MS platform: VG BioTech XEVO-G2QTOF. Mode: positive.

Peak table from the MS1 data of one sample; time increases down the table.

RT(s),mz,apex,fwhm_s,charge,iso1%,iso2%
210,226.077,3.6e2,1,-,-,-
210,177.055,7.2e2,2,-,-,-
210,177.078,5.5e2,1,-,-,-
210,269.055,3.8e2,1,-,-,-
210,449.112,4.4e2,1,-,-,-
211,219.058,4.7e2,1,-,-,-
211,383.122,3.9e2,1,-,-,-
211,400.127,8.9e2,1,-,-,-
211,269.059,4.7e2,1,-,-,-
211,319.139,3.5e2,1,-,-,-
211,373.130,3.4e2,1,-,-,-
211,239.063,8.8e2,1,-,-,-
211,398.111,4.8e2,2,-,-,-
211,177.058,6.6e2,1,-,-,-
212,354.118,7.6e2,2,-,-,-
212,532.999,4.7e2,1,-,-,-
212,132.082,4.5e2,1,-,-,-
212,355.118,6.5e2,4,-,-,-
212,186.080,3.6e2,2,-,-,-
212,401.122,5.0e2,3,-,-,-
212,219.061,6.5e2,2,-,-,-
212,319.146,5.1e2,2,1,19,-
212,311.132,3.6e2,2,-,-,-
212,269.063,4.7e2,2,-,-,-
213,189.127,9.1e2,3,-,-,-
213,135.117,7.5e2,2,-,-,-
213,191.033,4.5e2,2,-,-,-
213,123.081,3.9e2,1,-,-,-
213,227.165,3.5e2,3,-,-,-
213,319.140,3.3e2,1,-,-,-
213,215.070,4.9e2,1,-,-,-
213,149.096,9.6e2,3,-,-,-
213,219.064,4.2e2,1,-,-,-
213,239.069,4.3e2,1,-,-,-
213,163.112,7.0e2,2,-,-,-
213,191.036,5.7e2,2,-,-,-
213,177.081,4.4e2,3,-,-,-
213,191.144,8.4e2,2,-,-,-
213,161.133,7.6e2,1,-,-,-
213,215.075,6.6e2,2,-,-,-
